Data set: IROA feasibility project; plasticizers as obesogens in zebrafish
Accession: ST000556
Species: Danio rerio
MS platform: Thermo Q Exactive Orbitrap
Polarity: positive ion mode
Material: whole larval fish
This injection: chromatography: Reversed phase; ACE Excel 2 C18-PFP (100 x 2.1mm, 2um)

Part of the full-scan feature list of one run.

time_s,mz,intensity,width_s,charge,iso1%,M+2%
49,204.087,6.4e4,11,-,-,-
49,115.086,2.8e5,2,-,-,-
49,105.104,1.5e5,3,-,-,-
49,243.183,9.3e4,2,-,-,-
49,117.055,4.7e4,3,-,-,-
50,182.048,5.1e4,2,-,-,-
50,301.582,4.8e4,3,-,-,-
50,111.518,4.0e4,2,-,-,-
50,275.135,3.9e4,2,-,-,-
50,292.577,6.1e4,3,-,-,-
50,264.076,8.1e4,4,-,-,-
50,148.113,5.2e4,4,-,-,-
50,281.070,4.0e4,2,-,-,-
50,138.052,1.3e5,2,-,-,-
50,589.128,7.2e4,4,-,-,-
50,326.116,5.8e4,4,-,-,-
50,117.068,5.6e4,2,-,-,-
50,321.054,5.2e4,3,-,-,-
50,644.237,4.2e4,3,-,-,-
50,70.065,1.8e5,2,1,4,-
50,524.147,1.2e5,3,2,40,-
50,163.060,9.3e4,4,-,-,-
50,298.096,4.5e4,3,-,-,-
51,109.029,1.0e5,4,-,-,-
51,137.071,8.6e4,3,-,-,-
51,204.171,8.0e4,4,-,-,-
51,274.061,5.0e4,4,2,27,-
51,129.102,1.6e5,2,-,-,-
51,280.050,1.3e5,4,2,34,-
51,298.113,7.2e4,2,-,-,-
51,148.096,6.9e4,2,-,-,-
51,487.164,6.4e4,3,1,21,-
51,118.075,5.1e4,1,-,-,-
51,221.112,4.7e4,3,-,-,-
51,289.091,4.0e4,2,-,-,-
51,360.150,2.3e5,2,1,15,-
51,191.038,1.4e5,2,2,14,-
51,482.185,1.4e5,2,1,23,-
51,443.123,7.1e4,2,2,37,-
51,99.044,5.9e4,5,-,-,-
51,219.538,5.7e4,2,-,-,-
51,381.079,5.3e4,2,-,-,-
51,168.065,4.7e4,3,-,-,-
51,271.045,4.3e4,4,-,-,-
51,427.076,4.1e4,3,-,-,-
51,257.074,4.0e4,2,-,-,-
52,211.551,2.6e5,3,2,23,-
52,196.081,7.3e4,2,-,-,-
52,248.124,7.0e4,3,-,-,-
52,129.066,3.9e4,5,-,-,-
52,147.076,1.7e5,2,-,-,-
52,90.549,4.1e4,6,-,-,-
52,199.063,4.6e4,2,-,-,-
52,496.175,9.6e4,1,-,-,-
52,166.107,5.1e4,2,-,-,-
53,112.062,2.8e5,3,-,-,-
53,161.092,1.4e5,2,-,-,-
53,139.964,1.5e5,313,-,-,-
53,173.051,7.2e4,3,-,-,-
53,274.156,5.3e4,3,-,-,-
53,235.092,1.2e5,2,1,5,-
53,252.174,8.8e4,2,-,-,-
53,269.184,5.9e4,1,-,-,-
53,118.984,4.3e4,1,-,-,-
53,266.164,2.4e5,2,1,10,-
53,170.032,1.9e5,3,-,-,-
53,117.102,1.8e5,3,-,-,-
53,111.039,1.1e5,24,-,-,-
53,79.520,9.5e4,22,-,-,-
53,108.536,6.7e4,5,-,-,-
53,72.055,5.6e4,2,-,-,-
53,175.107,5.2e4,2,-,-,-
53,216.029,3.9e4,2,-,-,-
54,249.156,2.7e5,2,1,15,-
54,288.147,2.4e5,2,1,11,-
54,136.092,2.0e5,2,-,-,-
54,82.026,1.9e5,24,-,-,-
54,106.086,1.4e5,2,-,-,-
54,160.133,8.2e4,3,-,-,-
54,291.165,5.2e4,2,-,-,-
54,144.066,3.9e4,3,-,-,-
54,93.074,3.9e4,2,-,-,-
54,214.051,1.2e5,2,2,19,-
54,139.067,7.7e4,4,-,-,-
54,102.518,5.6e4,6,-,-,-
54,152.947,4.9e4,20,-,-,-
54,173.092,4.7e4,2,-,-,-
54,271.138,1.4e5,3,-,-,-
54,205.081,8.2e4,2,-,-,-
54,154.967,4.7e4,252,-,-,-
54,116.107,1.0e5,3,-,-,-
54,196.072,7.2e4,6,-,-,-
54,89.035,1.4e5,162,-,-,-
54,262.102,3.9e4,3,-,-,-
55,353.090,1.7e5,6,2,26,-
55,191.102,1.1e5,3,1,8,-
55,148.039,5.4e4,300,-,-,-
55,126.972,4.1e4,70,-,-,-
55,136.048,2.9e5,4,1,4,-
55,117.085,2.6e5,2,-,-,-
55,90.092,1.7e5,2,-,-,-
55,253.127,4.5e4,2,-,-,-
55,90.503,4.4e4,4,-,-,-
55,152.022,4.3e4,3,-,-,-
55,249.107,4.3e4,2,-,-,-
56,268.112,4.8e4,2,-,-,-
56,127.072,1.4e5,2,1,7,-
56,171.027,1.1e5,2,-,-,-
56,199.987,5.1e4,67,-,-,-
57,184.094,6.3e4,3,-,-,-
57,205.118,4.7e4,3,-,-,-
57,210.061,6.2e4,2,-,-,-
57,166.026,5.3e4,2,-,-,-
57,127.050,3.9e4,3,-,-,-
58,120.077,6.5e4,18,-,-,-
58,219.098,7.1e4,3,-,-,-
58,140.043,4.8e4,3,-,-,-
58,138.055,1.6e5,2,-,-,-
58,160.037,9.3e4,2,-,-,-
58,136.041,5.3e4,3,-,-,-
58,159.044,4.5e4,3,-,-,-
58,104.034,4.4e4,19,-,-,-
59,282.117,2.8e5,3,1,12,-
59,203.052,9.9e4,3,-,-,-
59,181.049,9.2e4,3,2,11,-
59,169.541,5.9e4,3,2,11,-
60,223.987,5.5e4,333,-,-,-
60,162.008,1.2e5,18,-,-,-
60,249.108,5.3e4,3,-,-,-
61,144.102,1.5e5,3,1,9,-
61,126.027,6.3e4,3,-,-,-
61,166.084,5.9e4,3,-,-,-
61,175.107,9.0e4,3,-,-,-
61,104.045,4.9e4,13,-,-,-
62,146.029,4.3e4,18,-,-,-
62,129.102,2.0e5,3,1,7,-
62,169.094,1.5e5,2,-,-,-
62,117.102,1.3e5,3,-,-,-
62,172.618,5.6e4,3,-,-,-
62,244.129,5.3e4,3,-,-,-
62,218.981,4.1e4,3,-,-,-
63,125.515,1.9e5,3,-,-,-
63,147.112,1.8e5,3,1,6,-
63,157.011,1.6e5,2,1,7,5
63,89.023,7.3e4,2,-,-,-
63,172.977,5.7e4,28,-,-,-
63,190.986,5.0e4,2,-,-,-
63,116.510,1.5e5,3,-,-,-
64,148.060,7.0e4,2,-,-,-
64,216.072,4.5e4,2,-,-,-
64,90.020,7.4e4,25,-,-,-
64,175.071,4.2e4,2,-,-,-
64,185.064,1.4e5,2,-,-,-
64,156.076,5.6e4,3,-,-,-
65,220.068,2.4e5,2,1,10,-
65,110.071,1.7e5,2,1,5,-
65,180.076,6.6e4,2,-,-,-
65,152.082,5.1e4,2,-,-,-
65,289.022,1.2e5,3,1,16,-
65,171.025,6.1e4,2,2,15,-
65,224.043,5.8e4,2,2,24,-
65,169.050,5.8e4,2,-,-,-
65,304.994,5.0e4,2,-,-,-
65,173.164,2.2e5,3,1,10,-
65,142.525,1.4e5,2,-,-,-
65,172.044,1.3e5,2,1,15,-
65,157.049,1.2e5,2,-,-,-
65,126.066,8.8e4,2,-,-,-
65,141.054,8.5e4,3,-,-,-
65,82.537,1.4e5,1,-,-,-
65,136.526,4.4e4,2,-,-,-
65,80.050,4.3e4,4,-,-,-
66,142.047,8.3e4,2,-,-,-
67,193.989,6.6e4,143,-,-,-
67,121.072,6.2e4,13,-,-,-
67,285.084,4.2e4,2,-,-,-
67,123.103,4.1e4,2,-,-,-
68,159.076,4.8e4,3,-,-,-
68,434.119,5.2e4,5,2,30,-
69,255.096,1.4e5,2,1,12,-
69,90.503,4.9e4,12,-,-,-
69,123.055,4.2e4,3,-,-,-
69,74.096,2.7e5,3,1,5,-
69,100.014,1.2e5,3,-,-,-
69,116.977,6.4e4,4,-,-,-
69,90.504,4.1e4,2,-,-,-
69,139.053,2.1e5,4,-,-,-
69,180.984,1.4e5,3,-,-,-
69,88.506,1.0e5,2,-,-,-
69,106.517,9.2e4,3,-,-,-
69,102.003,7.4e4,3,-,-,-
69,146.007,6.5e4,2,-,-,-
69,177.039,5.6e4,2,-,-,-
69,116.005,3.3e5,2,-,-,-
69,80.021,2.7e5,3,-,-,-
69,127.513,2.0e5,2,-,-,-
69,137.001,1.7e5,2,-,-,-
69,124.079,1.6e5,5,-,-,-
69,240.986,1.5e5,2,-,-,-
69,107.000,1.5e5,2,-,-,-
69,178.945,1.2e5,2,-,-,-
69,219.972,6.4e4,3,-,-,-
69,118.508,6.3e4,2,-,-,-
69,203.999,5.4e4,3,-,-,-
69,109.521,5.3e4,3,-,-,-
69,90.549,4.3e4,4,-,-,-
69,196.956,4.2e4,3,-,-,-
70,176.128,6.6e4,2,-,-,-
70,151.084,5.7e4,2,-,-,-
70,110.017,5.3e4,3,-,-,-
70,118.025,5.0e4,4,-,-,-
70,145.097,4.5e4,2,-,-,-
70,130.590,4.3e4,2,-,-,-
70,121.096,9.9e4,2,-,-,-
70,138.059,5.6e4,5,-,-,-
70,123.103,5.7e4,2,-,-,-
71,118.050,5.4e4,17,-,-,-
71,173.092,4.0e4,2,-,-,-
71,268.113,6.1e4,2,-,-,-
71,122.014,4.9e4,2,-,-,-
71,244.129,1.4e5,4,-,-,-
71,236.110,6.6e4,4,1,19,-
71,170.977,6.6e4,2,-,-,-
71,112.050,5.6e4,2,-,-,-
71,188.987,5.3e4,2,-,-,-
71,230.982,4.2e4,2,-,-,-
72,170.012,3.0e5,2,1,5,-
72,187.107,2.5e5,2,1,8,-
72,205.118,2.2e5,2,1,9,-
72,130.526,2.1e5,2,-,-,-
72,128.986,1.7e5,2,-,-,-
72,159.112,1.6e5,2,1,9,-
72,146.997,1.6e5,2,1,6,-
72,128.023,1.5e5,2,-,-,-
72,110.975,1.2e5,2,-,-,-
72,190.963,1.0e5,2,-,-,-
72,265.023,7.4e4,2,-,-,-
72,110.013,6.7e4,2,-,-,-
72,155.028,5.9e4,2,-,-,-
72,219.018,5.8e4,2,-,-,-
72,201.620,5.4e4,2,-,-,-
72,85.510,5.4e4,2,-,-,-
72,128.950,4.8e4,11,-,-,-
72,119.519,4.4e4,2,-,-,-
72,188.022,3.0e5,2,1,6,-
72,94.515,2.1e5,2,-,-,-
72,152.002,1.9e5,2,1,6,-
72,135.003,1.4e5,2,-,-,-
72,165.007,1.2e5,2,-,-,-
72,115.530,1.1e5,2,-,-,-
72,203.114,7.8e4,2,-,-,-
72,216.018,7.5e4,2,-,-,-
72,185.984,6.9e4,2,-,-,-
72,104.022,6.3e4,2,-,-,-
72,92.026,5.6e4,2,-,-,-
72,237.028,5.2e4,2,-,-,-
72,193.001,3.2e5,3,1,5,-
72,176.030,5.9e4,2,-,-,-
72,112.526,5.8e4,2,-,-,-
72,177.024,3.9e4,2,-,-,-
73,515.143,6.3e4,2,2,49,-
73,212.102,4.6e4,2,-,-,-
74,141.065,4.1e4,3,-,-,-
74,165.043,4.1e4,3,-,-,-
75,146.117,1.5e5,2,1,8,-
75,131.081,6.1e4,10,-,-,-
75,211.002,5.4e4,62,-,-,-
75,90.548,4.7e4,51,-,-,-
75,164.994,5.0e4,86,-,-,-
75,90.504,3.9e4,4,-,-,-
75,98.512,1.6e5,14,-,-,-
75,117.017,5.1e4,2,-,-,-
76,82.537,2.2e5,19,-,-,-
76,162.998,3.3e5,87,-,-,-
76,145.035,1.3e5,66,1,5,-
76,244.129,1.2e5,3,-,-,-
76,236.110,5.6e4,3,1,17,-
77,159.112,1.4e5,3,1,10,-
77,273.154,5.9e4,3,-,-,-
77,102.535,4.9e4,31,-,-,-
77,115.050,4.6e4,6,-,-,-
79,233.124,5.0e4,3,-,-,-
80,162.076,5.2e4,3,-,-,-
80,83.022,2.9e5,9,-,-,-
80,122.019,2.4e5,334,-,-,-
80,151.035,1.6e5,166,1,12,-
81,113.034,6.6e4,4,-,-,-
81,120.077,5.5e4,123,-,-,-
82,108.536,4.0e4,31,-,-,-
84,158.045,2.5e5,3,-,-,-
84,137.023,2.4e5,3,-,-,-
84,198.037,2.0e5,3,1,8,-
84,125.515,8.3e4,3,-,-,-
85,134.045,3.3e5,4,1,6,3
86,136.062,1.9e5,4,1,6,-
86,107.070,8.0e4,3,-,-,-
86,124.097,5.8e4,3,-,-,-
86,90.550,4.0e4,15,-,-,-
87,102.535,4.0e4,3,-,-,-
87,198.062,6.9e4,3,-,-,-
87,153.053,2.6e5,3,-,-,-
87,291.116,7.9e4,4,-,-,-
87,303.106,4.9e4,2,-,-,-
87,197.114,4.6e4,4,-,-,-
87,236.008,4.9e4,3,-,-,-
87,90.504,4.2e4,7,-,-,-
88,79.520,9.5e4,52,-,-,-
88,190.013,2.7e5,6,1,5,9
88,150.078,6.2e4,3,-,-,-
89,173.092,4.7e4,4,-,-,-
92,82.026,1.3e5,153,-,-,-
92,82.537,1.2e5,7,-,-,-
92,308.090,1.2e5,3,1,12,-
93,130.098,7.2e4,3,-,-,-
94,266.073,4.9e4,3,-,-,-
94,169.061,1.0e5,3,-,-,-
94,124.063,8.3e4,3,1,8,-
95,148.019,8.3e4,320,-,-,-
95,146.092,1.1e5,3,-,-,-
97,257.096,4.4e4,3,-,-,-
98,115.039,1.9e5,3,1,5,6
98,113.060,1.9e5,5,-,-,-
98,90.977,1.0e5,12,-,-,-
98,129.055,7.8e4,3,-,-,-
98,114.531,4.8e4,3,-,-,-
98,102.535,4.7e4,22,-,-,-
99,82.537,1.2e5,3,-,-,-
100,109.526,4.7e4,3,-,-,-
101,103.050,1.6e5,4,1,6,-
101,125.032,1.7e5,3,1,5,-
101,82.537,1.0e5,1,-,-,-
103,89.071,9.6e4,3,-,-,-
103,349.053,2.4e5,4,1,13,-
103,223.522,6.4e4,3,2,20,-
103,118.123,5.0e4,6,-,-,-
103,137.045,7.6e4,4,-,-,-
104,190.143,9.3e4,4,1,9,-
104,90.504,3.9e4,23,-,-,-
104,82.537,1.0e5,3,-,-,-
105,155.031,6.6e4,3,-,-,-
105,115.520,4.9e4,3,-,-,-
105,134.534,1.9e5,3,-,-,-
105,120.537,4.9e4,3,-,-,-
105,123.026,4.8e4,3,-,-,-
105,100.023,4.6e4,3,-,-,-
105,152.031,1.9e5,3,-,-,-
105,109.029,6.6e4,3,-,-,-
105,143.539,6.0e4,3,-,-,-
105,111.531,5.5e4,3,-,-,-
105,84.044,5.3e4,4,-,-,-
105,323.143,4.2e4,3,1,22,-
105,331.160,7.7e4,4,-,-,-
105,124.526,4.3e4,4,-,-,-
106,270.998,4.0e4,3,-,-,-
107,185.030,5.3e4,3,-,-,-
107,364.066,6.3e4,4,-,-,-
109,119.090,1.2e5,5,-,-,-
110,293.999,2.5e5,4,1,6,-
110,237.010,1.6e5,3,-,-,-
110,126.514,8.7e4,4,-,-,-
110,146.020,7.2e4,4,-,-,-
110,210.039,4.0e4,3,-,-,-
110,269.018,4.0e4,4,-,-,-
110,283.007,3.1e5,4,-,-,-
110,116.024,2.7e5,3,1,7,-
110,317.051,2.3e5,2,1,6,-
110,419.083,1.7e5,2,-,-,-
110,435.047,1.6e5,3,-,-,-
110,133.032,1.5e5,4,-,-,-
110,149.024,1.0e5,6,-,-,-
110,215.078,1.0e5,4,-,-,-
110,244.112,9.7e4,2,-,-,-
110,243.018,9.0e4,4,-,-,-
110,215.017,8.9e4,3,-,-,-
110,72.007,8.8e4,3,-,-,-
110,226.014,8.5e4,3,1,13,-
110,278.027,8.1e4,4,-,-,-
110,194.524,7.9e4,3,-,-,-
110,217.526,7.5e4,2,1,20,-
110,180.040,6.1e4,3,-,-,-
110,136.039,5.8e4,4,-,-,-
110,210.060,5.7e4,4,-,-,-
110,145.513,4.8e4,4,-,-,-
110,171.007,4.5e4,4,-,-,-
110,190.499,4.0e4,5,-,-,-
110,147.029,4.0e4,3,-,-,-
110,633.093,3.8e4,3,-,-,-
110,137.015,8.7e4,4,-,-,-
110,129.019,7.5e4,6,-,-,-
110,176.998,7.2e4,4,-,-,-
110,140.534,6.4e4,4,-,-,-
110,157.026,5.6e4,4,-,-,-
110,116.013,5.0e4,4,-,-,-
110,128.009,8.6e4,4,-,-,-
110,247.998,8.2e4,4,-,-,-
110,232.076,6.0e4,4,-,-,-
110,237.000,5.9e4,4,-,-,-
110,160.533,4.3e4,3,-,-,-
110,451.022,4.1e4,3,-,-,-
110,297.032,4.0e4,4,-,-,-
